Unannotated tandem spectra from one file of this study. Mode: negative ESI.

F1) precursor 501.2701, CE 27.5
59.014 100

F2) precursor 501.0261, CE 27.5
59.014 75, 157.036 4, 174.992 23, 201.025 36, 217.003 100, 359.014 73,
360.017 4

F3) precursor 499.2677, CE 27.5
59.014 89, 78.959 28, 152.996 50, 205.160 12, 227.033 10, 245.042 6,
271.228 100, 272.231 5

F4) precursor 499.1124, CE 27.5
96.960 100

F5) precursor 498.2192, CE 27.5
61.988 100

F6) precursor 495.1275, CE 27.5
59.014 4, 61.988 7, 96.960 9, 135.045 100, 297.098 52, 495.124 9

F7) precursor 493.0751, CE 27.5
71.014 5, 115.004 5, 135.045 100, 179.035 11, 297.098 36, 341.087 15

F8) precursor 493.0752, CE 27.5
59.014 5, 61.988 6, 71.014 6, 96.960 16, 115.004 4, 135.045 100,
179.035 11, 297.098 35, 341.087 11

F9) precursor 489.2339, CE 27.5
59.014 100

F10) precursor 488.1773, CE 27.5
59.014 14, 61.988 100, 96.960 6

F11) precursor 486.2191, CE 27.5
61.988 100

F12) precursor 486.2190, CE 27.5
61.988 100, 327.160 5

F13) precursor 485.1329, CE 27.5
96.960 100

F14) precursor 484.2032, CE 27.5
61.988 100

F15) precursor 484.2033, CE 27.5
61.988 100

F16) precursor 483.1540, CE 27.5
96.960 100

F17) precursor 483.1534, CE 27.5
96.960 100

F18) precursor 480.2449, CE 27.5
61.988 100

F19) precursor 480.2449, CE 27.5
61.988 100

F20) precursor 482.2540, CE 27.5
148.040 15, 176.035 100, 177.043 100

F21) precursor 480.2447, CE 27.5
61.988 100

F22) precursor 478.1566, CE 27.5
61.988 100

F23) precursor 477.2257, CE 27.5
59.014 3, 78.959 42, 110.985 27, 111.082 15, 167.011 28, 169.123 7,
185.022 8, 197.118 73, 198.122 3, 211.134 7, 263.201 4, 291.196 20,
309.207 50, 477.226 100

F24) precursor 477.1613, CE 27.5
59.014 12, 60.993 15, 88.988 100, 96.960 36, 130.087 5, 267.099 9,
387.165 8, 415.165 5

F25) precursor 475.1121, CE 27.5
96.960 100

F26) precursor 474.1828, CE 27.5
61.988 100, 96.960 12, 180.035 6

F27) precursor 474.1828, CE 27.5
61.988 100, 96.960 12, 180.035 6

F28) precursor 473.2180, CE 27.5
59.014 100

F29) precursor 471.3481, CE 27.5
423.327 1, 471.348 100

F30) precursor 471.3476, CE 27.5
471.348 100

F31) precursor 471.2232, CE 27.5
59.014 100, 207.139 23

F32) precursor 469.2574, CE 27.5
59.014 5, 167.108 6, 179.144 5, 195.139 15, 205.123 14, 223.134 100,
245.116 27, 469.256 33

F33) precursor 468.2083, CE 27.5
61.988 100, 165.019 4, 195.066 6

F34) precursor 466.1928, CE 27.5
61.988 100

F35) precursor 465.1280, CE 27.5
59.014 12, 61.988 10, 71.014 4, 89.024 4, 96.960 100, 405.214 6

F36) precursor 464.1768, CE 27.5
59.014 13, 61.988 100, 71.014 4, 89.024 4, 96.960 6

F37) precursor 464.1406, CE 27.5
61.988 100

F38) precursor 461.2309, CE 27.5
59.014 100, 109.066 35, 135.030 60, 207.102 52, 225.114 59, 240.162 31,
280.776 33, 293.213 40

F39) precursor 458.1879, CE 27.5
59.014 5, 61.988 100

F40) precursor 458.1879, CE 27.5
61.988 100

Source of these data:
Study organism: Boehmeria nivea
Instrument: Q Exactive
Title: Reference metabolome of Boehmeria nivea, several tissues, redundant spectra removed
